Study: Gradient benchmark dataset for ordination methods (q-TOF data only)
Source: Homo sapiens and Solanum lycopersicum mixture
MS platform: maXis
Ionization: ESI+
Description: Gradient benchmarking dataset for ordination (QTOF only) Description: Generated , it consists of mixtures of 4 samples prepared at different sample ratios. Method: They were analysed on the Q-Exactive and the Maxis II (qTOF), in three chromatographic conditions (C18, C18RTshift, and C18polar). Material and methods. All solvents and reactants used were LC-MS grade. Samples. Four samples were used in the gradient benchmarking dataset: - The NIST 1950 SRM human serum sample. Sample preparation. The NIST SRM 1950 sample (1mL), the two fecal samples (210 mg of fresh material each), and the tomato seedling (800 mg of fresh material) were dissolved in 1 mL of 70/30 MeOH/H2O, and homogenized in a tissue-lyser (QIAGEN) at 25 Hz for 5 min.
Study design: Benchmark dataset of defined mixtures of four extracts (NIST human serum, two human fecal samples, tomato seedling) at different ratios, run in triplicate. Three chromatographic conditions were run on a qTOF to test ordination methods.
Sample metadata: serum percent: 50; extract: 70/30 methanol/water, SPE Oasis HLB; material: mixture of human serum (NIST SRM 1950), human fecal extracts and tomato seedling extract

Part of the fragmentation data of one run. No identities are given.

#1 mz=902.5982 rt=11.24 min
BEGIN PEAKS
[236.0914,32]
[321.2556,53]
[339.2673,119]
[340.2702,38]
[357.2774,106]
[492.3110,999]
[493.3127,363]
[494.3175,61]
[510.3180,55]
[848.5801,37]
[866.5920,33]
[884.6036,30]
END PEAKS

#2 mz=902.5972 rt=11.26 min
BEGIN PEAKS
[321.2566,39]
[339.2680,152]
[340.2703,38]
[357.2780,80]
[492.3093,999]
[493.3128,331]
[494.3154,52]
[510.3236,43]
[866.5941,32]
END PEAKS

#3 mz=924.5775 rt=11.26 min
BEGIN PEAKS
[251.1855,162]
[468.3608,393]
[532.2990,999]
[533.3131,284]
[534.3094,185]
[906.6133,280]
[907.6042,164]
[922.0117,925]
[923.0295,351]
END PEAKS

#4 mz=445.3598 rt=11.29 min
BEGIN PEAKS
[137.0963,41]
[149.0939,66]
[163.1117,65]
[164.0834,302]
[165.0557,36]
[165.0905,999]
[166.0938,133]
[172.0856,35]
[175.1102,56]
[177.0903,75]
[179.1029,35]
[187.1100,34]
[189.0881,41]
[189.1300,37]
[191.1071,57]
[203.1025,79]
[205.1196,152]
[206.1266,38]
[231.1331,51]
[428.3625,187]
[429.3625,44]
END PEAKS

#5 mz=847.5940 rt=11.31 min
BEGIN PEAKS
[184.0671,736]
[369.2511,520]
[393.2517,490]
[455.3092,999]
[456.3169,622]
[463.2946,850]
END PEAKS

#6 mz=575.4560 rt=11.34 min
BEGIN PEAKS
[95.0842,148]
[105.0690,165]
[107.0821,184]
[109.1003,132]
[111.0799,127]
[121.1011,209]
[133.0989,228]
[135.1142,99]
[139.1128,102]
[147.1145,229]
[149.1302,171]
[151.1100,129]
[161.1278,172]
[165.1267,312]
[175.1116,124]
[175.1477,154]
[177.1274,100]
[187.1471,89]
[195.1369,121]
[245.2207,115]
[249.2214,128]
[259.2099,83]
[263.2375,202]
[277.2172,999]
[278.2178,185]
[295.2267,274]
[296.2314,95]
[313.2523,85]
END PEAKS

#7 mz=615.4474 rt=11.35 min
BEGIN PEAKS
[201.0393,105]
[261.0334,94]
[317.2127,123]
[335.2163,999]
[336.2136,117]
[337.2407,108]
[339.2465,168]
[559.4462,112]
[613.4098,128]
END PEAKS

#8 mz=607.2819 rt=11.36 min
BEGIN PEAKS
[109.0994,31]
[137.0587,39]
[181.0799,46]
[195.0985,35]
[251.0790,38]
[273.0694,32]
[351.1756,38]
[409.3222,43]
[461.2252,41]
[547.1998,63]
[547.2674,350]
[548.2529,67]
[578.2614,35]
[605.4360,35]
[607.2878,999]
END PEAKS

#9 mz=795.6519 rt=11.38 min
BEGIN PEAKS
[184.0727,265]
[185.0731,47]
[238.2485,46]
[299.2559,120]
[362.3025,90]
[363.3076,48]
[398.3216,52]
[409.3265,999]
[410.3307,243]
[411.3287,81]
[538.5204,45]
[539.5331,42]
[793.5403,50]
END PEAKS

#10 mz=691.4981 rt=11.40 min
BEGIN PEAKS
[109.1007,65]
[205.1597,66]
[227.0892,68]
[263.2348,68]
[307.1509,92]
[330.2564,96]
[341.2290,89]
[353.2311,486]
[355.2617,99]
[359.1835,62]
[391.2086,65]
[395.2519,85]
[409.2563,999]
[409.3286,58]
[410.2511,203]
[411.2700,73]
[523.3655,62]
[576.4949,82]
[688.4283,94]
[688.4716,85]
[689.4451,163]
[689.4937,305]
END PEAKS

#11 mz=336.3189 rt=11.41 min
BEGIN PEAKS
[98.0412,452]
[98.0597,999]
[99.0599,342]
[107.0798,207]
[109.0970,195]
[113.1183,200]
[123.0794,257]
[126.0888,302]
[140.1044,937]
[168.1384,237]
[182.1074,197]
[182.1509,452]
[210.1793,330]
[224.1973,212]
[238.2170,454]
[252.2289,240]
[256.2632,307]
[280.2563,440]
[308.3327,207]
END PEAKS

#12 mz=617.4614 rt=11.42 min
BEGIN PEAKS
[137.0517,35]
[199.0154,76]
[209.0807,38]
[235.1295,43]
[274.9244,38]
[287.9470,39]
[289.9439,36]
[290.9303,47]
[291.9433,34]
[311.9440,41]
[317.2024,56]
[334.2018,38]
[335.2181,348]
[336.2203,76]
[337.2087,36]
[337.2367,197]
[339.2487,56]
[351.9644,43]
[393.9708,156]
[413.9637,58]
[415.9669,48]
[455.9833,141]
[475.9886,127]
[477.9904,185]
[540.0026,395]
[558.0135,139]
[615.4548,496]
[617.4700,999]
END PEAKS

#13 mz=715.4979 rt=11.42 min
BEGIN PEAKS
[97.0665,32]
[137.0568,49]
[163.0711,31]
[184.0763,61]
[191.1728,37]
[196.1121,31]
[211.0921,36]
[295.1513,40]
[299.1212,30]
[333.2430,131]
[334.2455,30]
[341.1599,38]
[357.2409,83]
[358.2332,33]
[367.1980,32]
[375.2473,45]
[409.2125,33]
[417.2612,55]
[433.2440,31]
[435.2707,999]
[436.2722,274]
[437.2735,40]
[575.5085,63]
[613.4789,71]
[713.4460,45]
[713.4941,98]
[713.5403,59]
END PEAKS

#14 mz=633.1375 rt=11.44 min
BEGIN PEAKS
[149.0460,245]
[167.0513,196]
[223.0625,999]
[224.0660,289]
[225.0577,839]
[226.0421,259]
[226.0648,206]
[227.0388,361]
[281.0504,319]
[283.0427,188]
[285.0124,509]
[286.0085,306]
[287.0072,763]
[288.0058,290]
[299.0613,632]
[300.0621,401]
[301.0606,931]
[302.0574,239]
[303.0639,181]
[355.0753,269]
[356.0697,923]
[357.0696,968]
[358.0646,528]
[359.0639,394]
[360.0226,262]
[361.0237,361]
[373.0995,179]
[431.0830,270]
END PEAKS

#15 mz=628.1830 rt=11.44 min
BEGIN PEAKS
[149.0421,62]
[167.0558,84]
[207.0301,60]
[223.0631,518]
[224.0656,97]
[225.0431,418]
[226.0416,90]
[227.0403,68]
[266.9968,97]
[281.0510,107]
[285.0087,500]
[286.0083,155]
[287.0070,92]
[297.0796,56]
[299.0599,543]
[300.0619,127]
[301.0602,91]
[341.0181,70]
[355.0692,999]
[356.0688,317]
[357.0663,124]
[359.0273,247]
[360.0285,89]
[361.0213,57]
[371.1015,145]
[373.0803,69]
[429.0895,71]
[430.0848,40]
END PEAKS

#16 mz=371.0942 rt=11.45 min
BEGIN PEAKS
[99.9914,38]
[149.0432,66]
[167.0570,147]
[169.0347,65]
[209.0773,48]
[225.0459,65]
[250.9627,72]
[266.9999,245]
[268.9783,247]
[281.0508,151]
[283.0272,127]
[284.0294,53]
[285.0105,999]
[286.0136,174]
[287.0040,162]
[299.0610,305]
[300.0327,58]
[300.0631,62]
[303.0168,108]
[304.0105,42]
[339.1609,44]
END PEAKS

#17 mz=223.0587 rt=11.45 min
BEGIN PEAKS
[96.9356,150]
[114.9492,59]
[132.9565,134]
[140.9505,122]
[155.9756,67]
[169.0370,183]
[177.9546,129]
[189.0218,65]
[191.0002,632]
[191.9985,86]
[196.9771,191]
[198.9876,68]
[207.0322,509]
[208.0316,225]
[209.0105,999]
[210.0119,221]
[211.0102,103]
[214.9846,72]
END PEAKS

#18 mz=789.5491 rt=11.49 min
BEGIN PEAKS
[184.0728,999]
[185.0760,116]
[186.0722,49]
[323.1463,79]
[357.2816,103]
[358.2796,197]
[397.2718,336]
[398.2765,141]
[415.1953,49]
[415.2813,559]
[416.2867,141]
[433.2943,49]
[489.3168,45]
[786.5813,46]
END PEAKS

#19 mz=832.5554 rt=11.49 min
BEGIN PEAKS
[184.0739,82]
[262.2522,279]
[280.2617,153]
[313.2043,33]
[313.2726,999]
[314.2767,237]
[315.2775,35]
[360.2293,203]
[404.3160,125]
[405.3197,76]
[422.3279,203]
[423.3237,46]
[434.2605,74]
[520.3062,31]
[654.4833,134]
[655.4892,45]
[672.4949,219]
[673.5114,104]
[674.5072,45]
[832.5641,51]
END PEAKS

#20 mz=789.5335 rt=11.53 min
BEGIN PEAKS
[117.0925,31]
[124.9991,98]
[184.0732,999]
[185.0758,127]
[237.1068,38]
[255.1204,45]
[357.2774,111]
[397.2693,227]
[398.2789,38]
[407.3110,46]
[415.2107,32]
[415.2858,187]
[416.2844,48]
[786.6069,37]
[787.5588,34]
END PEAKS

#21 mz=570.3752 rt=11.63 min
BEGIN PEAKS
[149.0939,46]
[162.0823,32]
[182.0107,48]
[182.0484,999]
[183.0545,101]
[194.0495,218]
[195.0481,48]
[196.0648,389]
[250.1101,434]
[251.1253,59]
[264.1840,30]
[283.2580,41]
[284.2969,106]
[471.2208,35]
[502.2600,38]
[502.3245,173]
[503.3151,38]
[503.3425,39]
[514.3214,215]
[515.3298,143]
[570.3808,261]
END PEAKS

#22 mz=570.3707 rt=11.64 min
BEGIN PEAKS
[182.0479,999]
[183.0496,75]
[194.0501,236]
[196.0630,303]
[250.1117,322]
[502.3220,240]
[503.3281,42]
[514.3204,176]
[515.3241,58]
END PEAKS

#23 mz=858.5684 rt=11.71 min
BEGIN PEAKS
[262.2507,260]
[263.2555,64]
[264.2461,35]
[269.2239,35]
[280.2617,145]
[281.2623,88]
[313.2816,39]
[337.2737,51]
[339.2892,999]
[340.2917,231]
[360.2278,186]
[361.2299,50]
[404.3116,121]
[422.3287,224]
[423.3264,48]
[424.3279,42]
[434.2588,57]
[517.0317,36]
[599.5121,34]
[680.4891,145]
[681.5209,39]
[698.5163,309]
[699.5197,136]
[700.5269,56]
[701.5323,34]
[858.5610,47]
END PEAKS

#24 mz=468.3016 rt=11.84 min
BEGIN PEAKS
[187.0296,76]
[228.0756,85]
[229.0741,57]
[230.0730,65]
[233.0532,48]
[242.0824,50]
[246.0719,119]
[247.0768,64]
[327.1617,56]
[342.1966,48]
[350.2141,46]
[450.2506,65]
[450.3008,999]
[451.2996,235]
END PEAKS

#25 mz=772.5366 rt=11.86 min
BEGIN PEAKS
[142.0846,60]
[184.0717,134]
[313.2738,244]
[314.2784,72]
[362.3029,999]
[363.3047,257]
[380.3156,34]
[460.2839,33]
[772.5462,70]
END PEAKS

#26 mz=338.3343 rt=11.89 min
BEGIN PEAKS
[91.0516,270]
[93.0658,556]
[95.0823,346]
[97.0637,479]
[97.1006,669]
[100.0753,612]
[107.0846,942]
[109.0992,525]
[111.0790,376]
[111.1144,311]
[114.0905,661]
[121.0986,999]
[125.0942,233]
[128.1076,344]
[135.1154,836]
[139.1098,445]
[142.1194,304]
[149.1319,425]
[153.1298,318]
[163.1459,324]
[177.1642,281]
[184.1698,180]
[219.2106,207]
[240.2334,174]
[296.3296,473]
[297.3333,194]
[303.3045,389]
[321.3156,259]
END PEAKS

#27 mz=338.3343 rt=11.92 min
BEGIN PEAKS
[83.0840,163]
[93.0679,419]
[95.0834,744]
[97.0628,580]
[97.0994,648]
[100.0745,821]
[107.0841,969]
[109.0998,653]
[111.0783,625]
[111.1152,470]
[114.0900,624]
[121.0993,967]
[123.1145,212]
[125.0942,401]
[128.1059,341]
[135.1147,999]
[137.1298,173]
[139.1096,294]
[142.1205,173]
[149.1309,767]
[153.1262,232]
[156.1383,186]
[163.1474,302]
[177.1632,219]
[191.1776,167]
[296.3305,392]
[303.3058,312]
[321.3131,263]
END PEAKS

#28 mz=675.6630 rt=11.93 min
BEGIN PEAKS
[95.0824,43]
[97.1002,53]
[111.1161,78]
[114.0907,73]
[121.0997,60]
[125.0931,51]
[128.1064,59]
[135.1159,114]
[142.1236,59]
[149.1307,94]
[156.1397,39]
[163.1472,75]
[170.1558,39]
[177.1621,50]
[184.0727,507]
[184.1681,53]
[195.1742,37]
[198.1841,66]
[212.2009,60]
[223.2046,42]
[226.2187,44]
[233.2282,42]
[240.2308,44]
[303.3041,238]
[321.3134,297]
[322.3159,63]
[338.3402,999]
[339.3427,233]
END PEAKS

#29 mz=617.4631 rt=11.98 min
BEGIN PEAKS
[133.0622,96]
[168.0038,95]
[169.1066,89]
[195.0983,139]
[274.9338,117]
[289.9337,101]
[292.9193,113]
[313.1575,85]
[317.2067,174]
[331.9595,87]
[335.2190,999]
[336.2279,230]
[337.2350,324]
[393.9636,149]
[395.9785,113]
[413.9730,144]
[415.9675,101]
[475.9922,324]
[477.9898,507]
[503.3193,85]
[540.0059,645]
[558.0164,382]
[615.4653,134]
END PEAKS

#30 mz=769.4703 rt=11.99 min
BEGIN PEAKS
[130.0768,54]
[142.0865,100]
[147.1137,56]
[177.0869,60]
[180.1426,74]
[184.0715,752]
[185.0759,81]
[220.1030,56]
[237.1040,54]
[260.0221,56]
[307.2261,99]
[313.2760,231]
[335.2559,61]
[362.2640,60]
[362.3065,999]
[371.1618,58]
[380.3149,59]
[491.2614,558]
[492.2654,170]
[493.2666,68]
[519.2889,222]
[520.2998,108]
END PEAKS

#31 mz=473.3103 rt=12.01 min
BEGIN PEAKS
[181.0889,53]
[209.0667,53]
[229.0984,68]
[249.0700,228]
[251.0458,83]
[305.1308,596]
[306.1324,165]
[307.1022,98]
[361.1907,999]
[362.1898,346]
[363.1913,54]
[407.9936,50]
[417.2574,84]
[418.2549,59]
END PEAKS

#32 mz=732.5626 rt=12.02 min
BEGIN PEAKS
[109.0983,41]
[149.1244,36]
[158.0794,66]
[159.1159,34]
[161.1323,55]
[184.0731,493]
[185.0748,37]
[198.1139,37]
[201.1635,95]
[203.1426,51]
[203.1771,41]
[211.1477,63]
[213.1598,45]
[215.1783,121]
[225.1671,46]
[227.1791,35]
[229.1596,121]
[243.1743,47]
[266.1772,43]
[278.1753,61]
[304.1889,35]
[321.2560,156]
[332.2216,36]
[339.2682,307]
[340.2704,78]
[414.2997,999]
[415.3015,313]
[416.3076,47]
END PEAKS

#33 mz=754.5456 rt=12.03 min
BEGIN PEAKS
[184.0720,999]
[454.2950,32]
[617.4736,31]
[754.5563,419]
END PEAKS

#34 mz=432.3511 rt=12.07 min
BEGIN PEAKS
[135.0804,57]
[151.0754,337]
[152.0802,66]
[164.0818,299]
[165.0854,40]
[173.0949,71]
[176.0818,38]
[177.0865,53]
[189.0898,210]
[191.1061,999]
[192.1101,175]
[203.1051,66]
[217.1232,40]
END PEAKS

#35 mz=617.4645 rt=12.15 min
BEGIN PEAKS
[123.1148,68]
[212.9139,78]
[274.9367,66]
[289.9450,78]
[290.9258,85]
[317.2053,87]
[329.9492,65]
[331.9529,100]
[335.2164,321]
[336.2167,171]
[337.2362,141]
[339.2477,558]
[340.2604,72]
[351.9631,104]
[352.9335,79]
[353.9537,130]
[393.9723,254]
[395.9681,119]
[413.9832,109]
[415.9793,163]
[435.9807,64]
[455.9867,235]
[457.9925,140]
[475.9912,255]
[477.9888,380]
[540.0057,999]
[558.0077,316]
[615.4108,63]
END PEAKS

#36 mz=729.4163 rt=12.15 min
BEGIN PEAKS
[81.0685,44]
[147.1176,38]
[149.1309,54]
[167.0310,41]
[175.1166,49]
[184.0722,999]
[185.0783,45]
[305.1666,38]
[320.1219,41]
[414.2990,45]
[475.2154,39]
[617.4506,65]
[685.4346,185]
[686.4388,129]
[687.4619,51]
[727.5214,41]
[729.4271,216]
END PEAKS

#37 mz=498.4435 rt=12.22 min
BEGIN PEAKS
[196.2053,267]
[208.2052,999]
[209.2081,216]
[226.2169,122]
END PEAKS

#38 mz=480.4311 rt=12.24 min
BEGIN PEAKS
[97.0656,34]
[196.2075,134]
[197.2081,39]
[208.2051,999]
[209.2087,177]
[226.2115,64]
[308.1588,30]
[407.2633,42]
END PEAKS

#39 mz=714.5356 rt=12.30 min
BEGIN PEAKS
[233.2275,42]
[245.2252,40]
[250.2517,133]
[262.2522,999]
[263.2554,190]
[264.2618,38]
[272.2581,45]
[280.2628,143]
[516.4767,94]
[517.4825,57]
[518.4924,33]
[534.4841,83]
[535.4913,33]
END PEAKS

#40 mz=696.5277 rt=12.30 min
BEGIN PEAKS
[97.0632,52]
[233.2265,83]
[245.2193,51]
[250.2484,168]
[251.2559,75]
[262.2504,999]
[263.2537,243]
[278.2551,66]
[280.2609,166]
[280.2908,52]
[514.4571,52]
[516.4705,121]
[517.4810,66]
[519.4982,58]
[552.5370,81]
[553.5404,68]
[597.4937,68]
[622.0191,53]
[693.5067,49]
END PEAKS

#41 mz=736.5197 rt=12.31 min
BEGIN PEAKS
[184.0739,40]
[264.2724,14]
[282.2877,9]
[293.2164,6]
[300.2914,18]
[316.2733,5]
[318.0456,8]
[320.2527,6]
[337.2346,5]
[342.2794,25]
[481.4742,7]
[482.2997,7]
[492.2971,6]
[554.5225,11]
[555.5143,11]
[556.4707,11]
[572.4719,6]
[573.5284,9]
[574.4825,6]
[705.3712,11]
[706.3809,7]
[733.5124,8]
[736.5304,999]
END PEAKS

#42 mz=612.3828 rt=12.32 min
BEGIN PEAKS
[149.1306,34]
[182.0486,999]
[183.0500,95]
[184.0440,61]
[194.0497,267]
[196.0629,310]
[197.0660,47]
[198.0570,42]
[250.1124,419]
[251.1140,42]
[496.2992,64]
[502.3199,41]
[544.3283,339]
[545.3334,175]
[546.3373,51]
[556.3320,332]
[557.3343,83]
[558.3396,49]
END PEAKS

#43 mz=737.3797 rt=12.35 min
BEGIN PEAKS
[135.1140,32]
[184.0715,79]
[286.0229,296]
[287.0349,43]
[306.2811,50]
[318.0543,109]
[342.2334,56]
[342.2776,999]
[343.2819,234]
[346.0811,133]
[348.0800,37]
[455.3061,37]
[556.4642,41]
[705.3623,309]
[706.2930,32]
[706.3756,192]
[707.3647,118]
END PEAKS

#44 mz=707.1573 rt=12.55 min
BEGIN PEAKS
[81.0452,53]
[134.9802,245]
[149.1347,51]
[151.0349,51]
[184.0732,999]
[185.0744,124]
[186.0782,60]
[195.0982,58]
[223.0615,85]
[225.0350,111]
[231.1331,52]
[286.0074,58]
[299.0617,103]
[301.0630,65]
[335.2625,52]
[356.0683,66]
[357.0708,137]
[358.0675,62]
[439.2010,63]
[453.2290,90]
[495.2775,170]
[496.2711,68]
[551.3226,97]
[575.5026,252]
[595.4655,119]
[597.4857,300]
[607.3921,124]
[705.4341,146]
END PEAKS

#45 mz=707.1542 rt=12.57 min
BEGIN PEAKS
[134.9803,308]
[167.0538,132]
[184.0735,999]
[223.0620,307]
[225.0405,179]
[225.0642,168]
[285.0085,113]
[286.0082,145]
[287.0056,167]
[299.0586,378]
[300.0629,305]
[301.0593,204]
[343.0176,164]
[355.0710,500]
[356.0730,238]
[357.0698,484]
[358.0721,197]
[359.0276,232]
[359.0702,122]
[360.0270,158]
[361.0329,385]
[373.1086,117]
[431.0789,122]
[495.2712,162]
[551.3361,127]
[575.4967,215]
[595.4771,135]
[597.4841,247]
END PEAKS

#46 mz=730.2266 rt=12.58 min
BEGIN PEAKS
[99.0361,59]
[129.0717,49]
[137.0387,49]
[179.1436,64]
[184.0721,999]
[185.0717,52]
[186.0763,91]
[195.0055,72]
[281.1690,52]
[299.0671,84]
[301.2039,49]
[301.2572,62]
[323.1487,58]
[355.0684,66]
[359.0196,72]
[371.1518,50]
[617.4505,110]
[686.4273,76]
[728.5416,62]
END PEAKS

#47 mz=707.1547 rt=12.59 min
BEGIN PEAKS
[184.0739,860]
[223.0633,730]
[224.0636,451]
[225.0519,472]
[226.0397,147]
[227.0383,231]
[285.0079,429]
[287.0067,298]
[288.0080,156]
[299.0580,641]
[300.0607,303]
[301.0577,392]
[302.0653,162]
[343.0166,141]
[355.0692,741]
[356.0703,697]
[357.0680,999]
[358.0669,388]
[359.0282,385]
[360.0277,327]
[361.0267,708]
[362.0222,187]
[371.1019,155]
[372.1045,165]
[373.0951,264]
[431.0944,203]
[575.5062,219]
[597.4841,196]
END PEAKS

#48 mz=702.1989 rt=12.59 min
BEGIN PEAKS
[149.0460,51]
[167.0542,116]
[184.0726,516]
[223.0627,544]
[224.0647,148]
[225.0425,272]
[267.0006,91]
[281.0504,112]
[285.0096,404]
[286.0103,99]
[297.0836,86]
[299.0622,578]
[300.0608,141]
[301.0585,77]
[303.0174,47]
[341.0160,120]
[355.0692,999]
[356.0681,311]
[357.0654,164]
[359.0276,512]
[360.0288,185]
[361.0258,129]
[371.0981,172]
[372.1012,55]
[373.0840,74]
[429.0894,161]
[430.0897,91]
[431.0857,50]
END PEAKS

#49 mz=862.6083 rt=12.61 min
BEGIN PEAKS
[252.2658,85]
[264.2671,999]
[265.2706,181]
[266.2716,51]
[282.2776,151]
[341.3063,70]
[502.4965,72]
[503.4958,36]
[520.5077,338]
[521.5119,90]
[522.5201,32]
[844.6044,73]
END PEAKS

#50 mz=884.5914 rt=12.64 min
BEGIN PEAKS
[305.9805,105]
[323.2699,71]
[330.1742,32]
[341.2819,120]
[357.2771,122]
[358.2784,32]
[492.3107,60]
[494.3259,999]
[495.3345,263]
[882.4863,38]
END PEAKS

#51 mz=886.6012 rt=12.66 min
BEGIN PEAKS
[217.1980,42]
[305.9793,36]
[323.2725,79]
[324.2769,31]
[339.2645,32]
[341.2838,142]
[342.2872,42]
[357.2794,203]
[358.2856,60]
[412.2414,41]
[492.3113,59]
[494.3265,999]
[495.3273,397]
[496.3330,84]
[850.5856,45]
[884.6078,768]
END PEAKS
